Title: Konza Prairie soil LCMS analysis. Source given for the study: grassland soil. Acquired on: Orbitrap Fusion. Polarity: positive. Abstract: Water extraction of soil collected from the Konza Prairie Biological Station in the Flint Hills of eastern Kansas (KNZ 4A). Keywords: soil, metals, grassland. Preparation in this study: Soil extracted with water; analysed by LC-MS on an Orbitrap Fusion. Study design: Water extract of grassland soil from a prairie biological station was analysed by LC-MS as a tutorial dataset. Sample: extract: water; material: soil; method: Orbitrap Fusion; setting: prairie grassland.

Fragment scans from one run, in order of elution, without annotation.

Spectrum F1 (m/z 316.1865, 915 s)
strong (>30%): 69.934 215.098
medium (5-30%): 73.916 153.011 171.034
weak (<5%): 199.132

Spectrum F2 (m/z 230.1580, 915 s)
strong (>30%): 69.938 85.956 86.991 116.023 117.072
medium (5-30%): 68.955 70.938

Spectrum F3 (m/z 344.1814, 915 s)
strong (>30%): 69.894 181.050 209.055 245.028
medium (5-30%): 71.992 83.998 86.029 101.984 116.092 118.077 183.046 215.041 229.142 236.993 327.173

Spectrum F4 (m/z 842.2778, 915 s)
strong (>30%): 161.957 324.166
medium (5-30%): 84.994 96.860 97.893 126.916 144.050 144.962 156.964 160.995 204.009 227.826 286.998 288.272 306.133 486.053
weak (<5%): 180.920

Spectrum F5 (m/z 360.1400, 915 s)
strong (>30%): 69.948 184.988 245.117
medium (5-30%): 85.030 116.030 125.054 127.046 163.021 166.966 167.994 181.982 194.979 212.910 237.021 246.178 255.144 282.994 324.985

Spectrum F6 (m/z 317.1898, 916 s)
strong (>30%): 69.954 215.104 216.141
medium (5-30%): 70.943 171.095 172.113 199.049 226.983 241.006
weak (<5%): 71.981 74.977 142.977 176.902 186.998 285.167

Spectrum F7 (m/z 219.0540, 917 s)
strong (>30%): 83.083 95.054 140.967 142.990 158.965 203.161
medium (5-30%): 56.898 83.972 93.009 96.051 99.096 121.086 127.070 137.125 155.918 156.952 173.007 191.016

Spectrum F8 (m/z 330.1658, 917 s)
strong (>30%): 69.897 185.045 215.031 225.081 230.995
medium (5-30%): 72.047 88.035 90.981 148.976 167.165 169.116 197.127 216.927 223.107 295.146 312.083
weak (<5%): 196.086 253.155

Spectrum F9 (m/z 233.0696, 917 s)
strong (>30%): 140.863 142.990 158.893 160.961
medium (5-30%): 72.021 88.976 95.049 115.036 116.047 117.063 125.049 144.001 157.136 172.840 176.930 186.810 197.231 205.028

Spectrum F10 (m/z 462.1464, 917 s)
strong (>30%): 340.986 358.878
medium (5-30%): 72.946 90.937 148.998 224.995 324.869
weak (<5%): 223.098 342.869

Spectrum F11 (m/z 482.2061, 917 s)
strong (>30%): 183.154 229.060 247.092 305.124 306.135
medium (5-30%): 60.032 173.013 181.999 200.023 201.139 228.031 243.163 244.053 246.030 288.076 316.822 338.686 419.454

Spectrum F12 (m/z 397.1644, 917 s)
strong (>30%): 69.917 156.923 212.999 288.908 300.150 302.919 310.220
medium (5-30%): 185.128 195.105 203.036 227.133 231.021 234.814 252.888 282.023 285.211 294.029 361.725

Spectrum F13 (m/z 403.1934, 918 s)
strong (>30%): 84.048 128.085 129.000 130.065 146.181 147.059 195.076 211.078 231.079 239.142 240.118 241.064 257.974 368.142 385.217
medium (5-30%): 212.019 223.116 256.998

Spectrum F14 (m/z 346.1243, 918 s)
strong (>30%): 69.890 115.990 140.036 185.028 203.123 230.986
medium (5-30%): 88.059 101.992 158.055 166.940 168.024 196.148 199.070 213.143 240.999 245.079 269.072 311.039

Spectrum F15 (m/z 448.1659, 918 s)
strong (>30%): 84.896 90.958 96.957 127.012 144.922 162.852
medium (5-30%): 72.890 99.008 108.959 148.927 209.024 294.962 359.861 367.190 370.185
weak (<5%): 311.295 325.765

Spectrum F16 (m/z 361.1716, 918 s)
strong (>30%): 129.984 147.025 187.027
medium (5-30%): 70.960 71.898 84.035 87.980 132.985 142.041 156.953 169.031 173.020 183.184 186.188 198.847 229.074 246.184 284.070

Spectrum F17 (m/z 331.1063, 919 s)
strong (>30%): 70.030 140.877 142.918 160.946 204.947 225.943 226.948 232.196 244.992 285.036 302.982
medium (5-30%): 72.091 176.838 187.031 211.078 255.015 272.844 297.100

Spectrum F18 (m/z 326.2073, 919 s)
strong (>30%): 69.947 213.086
medium (5-30%): 86.029 116.024 183.020

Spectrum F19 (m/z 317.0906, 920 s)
strong (>30%): 69.998 215.155 216.018
medium (5-30%): 70.893 126.934 128.037 143.010 153.129 154.868 161.058 171.141 172.073 187.201 190.947 198.889 199.950 202.949 303.006

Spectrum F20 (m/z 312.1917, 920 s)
strong (>30%): 213.057
medium (5-30%): 71.957 116.044 168.991 197.068 215.207 312.190

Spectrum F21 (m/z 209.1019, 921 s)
strong (>30%): 58.895 86.907 89.023 103.008
medium (5-30%): 108.981 120.998 131.099 134.966 149.006 151.951
weak (<5%): 133.117

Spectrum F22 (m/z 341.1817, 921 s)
strong (>30%): 69.915 116.004 180.015 181.040 208.013 209.010
medium (5-30%): 83.000 84.019 115.010 149.003 186.927 198.055 213.045 218.935 226.018 227.057 231.038 323.214

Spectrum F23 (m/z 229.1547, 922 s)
strong (>30%): 86.061 115.968
medium (5-30%): 69.082 70.034

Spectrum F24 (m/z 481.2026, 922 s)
strong (>30%): 246.122 305.102
medium (5-30%): 181.982 200.103 209.947 228.035 287.115
weak (<5%): 243.089

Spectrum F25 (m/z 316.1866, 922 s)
strong (>30%): 215.034
medium (5-30%): 74.021 153.027 170.988
weak (<5%): 115.975 127.146 169.000 199.079

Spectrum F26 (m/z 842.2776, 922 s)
strong (>30%): 162.045
medium (5-30%): 85.058 126.981 144.056 144.981 204.013 268.893 287.996 305.186 306.214 324.044
weak (<5%): 161.043 269.862

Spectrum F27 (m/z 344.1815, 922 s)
strong (>30%): 69.917 181.040 209.049 215.114 245.105
medium (5-30%): 71.982 83.954 85.999 102.099 116.095 118.033 183.067 185.040 199.112 229.076 309.028 326.069 326.982

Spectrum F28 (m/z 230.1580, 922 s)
strong (>30%): 85.971 86.978 116.076 117.073
medium (5-30%): 69.003 70.001 70.958
weak (<5%): 121.095 152.060

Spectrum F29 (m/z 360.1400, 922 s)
strong (>30%): 69.894 163.034 185.023 245.102
medium (5-30%): 87.984 104.943 115.979 125.027 167.043 167.937 180.965 181.946 195.074 196.103 213.139 237.058 283.067 325.034

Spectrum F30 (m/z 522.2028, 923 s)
strong (>30%): 126.929 144.834
medium (5-30%): 84.910 96.867 109.029 163.005

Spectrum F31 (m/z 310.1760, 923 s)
strong (>30%): 69.982 212.996
medium (5-30%): 98.033 115.972 125.995 133.993 195.066 275.174

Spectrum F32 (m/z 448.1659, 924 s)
strong (>30%): 84.948 126.928 144.912
medium (5-30%): 68.936 90.905 96.874 98.983 107.032 108.967 162.888

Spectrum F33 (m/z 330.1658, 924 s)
strong (>30%): 69.959 225.008 231.001
medium (5-30%): 71.888 87.968 91.025 148.851 169.084 185.042 215.122 223.049 253.087 295.141

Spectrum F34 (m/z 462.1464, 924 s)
strong (>30%): 340.925 358.858
medium (5-30%): 72.992 90.868 148.960 166.942 222.985 225.002
weak (<5%): 145.034 325.017 428.986

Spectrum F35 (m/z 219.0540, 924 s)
strong (>30%): 120.942 147.143 158.858 160.932 172.929 186.917 202.946
medium (5-30%): 84.936 100.044 102.904 105.047 118.987 134.945 140.968 142.065 149.086 173.881 201.119

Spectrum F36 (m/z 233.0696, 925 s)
strong (>30%): 140.869 142.918 158.904 160.945
medium (5-30%): 73.988 81.111 82.905 88.016 88.889 128.074 155.122 158.061 159.907 173.069 176.818 187.060 205.137 215.178

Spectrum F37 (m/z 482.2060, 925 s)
strong (>30%): 182.031 200.043 305.116 306.110
medium (5-30%): 59.980 173.117 182.973 201.201 216.815 228.025 245.976 311.139 328.376 333.758 339.116 350.039 373.982 401.094

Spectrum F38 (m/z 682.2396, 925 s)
strong (>30%): 84.943 126.857 144.899 305.108
medium (5-30%): 97.073 99.063 109.059 114.951 124.881 160.987 163.008 172.952 271.013 287.169 369.368 445.093
weak (<5%): 132.997 241.113

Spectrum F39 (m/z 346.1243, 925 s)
strong (>30%): 69.903 115.870 185.066 203.147 231.016
medium (5-30%): 100.964 125.138 140.022 166.880 167.891 202.058 213.049 223.057 226.904 241.065 245.128 269.095 311.116

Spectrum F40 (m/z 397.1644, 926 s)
strong (>30%): 69.958 157.051 185.093 188.026 213.026 270.944 300.246 310.009 335.276
medium (5-30%): 169.908 211.827 218.791 242.874 257.984 264.021 303.076 306.223 353.143

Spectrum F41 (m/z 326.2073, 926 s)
strong (>30%): 69.912 213.060
medium (5-30%): 86.005 116.052 183.077
weak (<5%): 211.033

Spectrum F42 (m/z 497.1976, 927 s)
strong (>30%): 125.937 138.005 167.893 186.068 204.060
medium (5-30%): 143.961 276.105

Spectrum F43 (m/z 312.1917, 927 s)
strong (>30%): 69.918 213.095
medium (5-30%): 72.017 115.999 169.009 197.182
weak (<5%): 96.952 215.085

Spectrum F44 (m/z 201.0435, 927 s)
strong (>30%): 67.994 68.993 80.983 94.969 109.033 113.995 115.022 122.988 140.936 154.932 184.034
medium (5-30%): 70.932 71.939 84.987 105.021 110.075 112.914 124.024

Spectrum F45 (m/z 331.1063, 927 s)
strong (>30%): 69.917 71.026 71.997 91.129 98.931 143.020 158.814 160.944 209.158 217.024 226.023 227.047 230.953 232.069 245.063 254.909 285.042 302.969

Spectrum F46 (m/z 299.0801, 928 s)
strong (>30%): 95.069 178.003 185.031 188.939 190.814 193.092 207.030 208.068 209.138 219.085 221.107 234.849 238.975 244.950 253.009 281.001 282.125 285.020

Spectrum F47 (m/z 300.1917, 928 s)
strong (>30%): 69.933 116.011 141.037 156.955 229.055
medium (5-30%): 70.987 84.886 86.039 169.007 213.134 241.027
weak (<5%): 96.999 121.035 152.997 283.237

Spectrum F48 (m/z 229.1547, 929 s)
strong (>30%): 86.031 115.973
medium (5-30%): 68.966 69.918

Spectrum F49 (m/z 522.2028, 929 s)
strong (>30%): 84.916 126.944 144.931
medium (5-30%): 90.976 96.947 108.958 162.893
weak (<5%): 143.854

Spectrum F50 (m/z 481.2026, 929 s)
strong (>30%): 305.105
medium (5-30%): 59.904 182.061 200.055 227.979 243.116 245.972
weak (<5%): 287.070 372.841

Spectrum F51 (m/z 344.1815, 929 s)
strong (>30%): 69.929 181.015 208.996 215.019 245.151
medium (5-30%): 72.033 85.029 101.892 116.098 118.061 183.188 184.978 200.987 227.024 229.071 309.151 326.051 326.961

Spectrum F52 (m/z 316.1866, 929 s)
strong (>30%): 69.878 215.065
medium (5-30%): 72.010 73.927 115.982 153.086 171.117 173.112 199.116 234.931
weak (<5%): 123.081 128.092 193.146 253.967 299.024

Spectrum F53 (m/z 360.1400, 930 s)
strong (>30%): 69.936 185.049 245.022
medium (5-30%): 85.026 125.135 148.073 162.993 167.040 168.015 181.140 182.075 194.954 196.016 209.073 213.039 236.944 255.097 325.023

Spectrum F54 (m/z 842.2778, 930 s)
strong (>30%): 144.965 161.000 162.044 305.188
medium (5-30%): 69.952 84.944 86.928 126.995 143.966 163.003 168.196 226.165 233.154 242.890 270.178 286.955 319.161 439.749

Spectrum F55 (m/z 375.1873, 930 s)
strong (>30%): 128.991 129.952 146.946 183.123 201.106
medium (5-30%): 71.966 101.041 102.049 117.912 141.032 173.005 184.103 194.898 211.127 212.044 229.062 246.098 294.155

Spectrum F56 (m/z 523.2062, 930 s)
strong (>30%): 84.999 96.914 126.881 144.909 146.060
medium (5-30%): 85.901 90.893 109.124 127.937 162.985 164.017 402.080
weak (<5%): 92.065

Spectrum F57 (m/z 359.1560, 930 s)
strong (>30%): 163.098 168.047 179.970 181.027 185.034 195.169 208.961 231.117 237.022 245.089 255.089 324.996 327.008 341.039
medium (5-30%): 155.076 196.068 207.996 213.087

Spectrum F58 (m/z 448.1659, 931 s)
strong (>30%): 84.962 96.907 127.027 144.954
medium (5-30%): 68.968 90.938 98.986 106.992 109.088 126.060 162.986
weak (<5%): 144.124

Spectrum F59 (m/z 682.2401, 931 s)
strong (>30%): 84.925 126.886 144.863 287.041 305.074
medium (5-30%): 96.946 115.156 125.016 132.993 142.981 160.938 163.028 241.158 256.974
weak (<5%): 72.997 109.090 180.962 268.890

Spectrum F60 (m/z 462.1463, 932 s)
strong (>30%): 340.953 358.852
medium (5-30%): 72.923 91.009 149.000 166.876 176.973 225.003 325.052
weak (<5%): 144.987 172.936 223.040 342.901 359.651 361.687
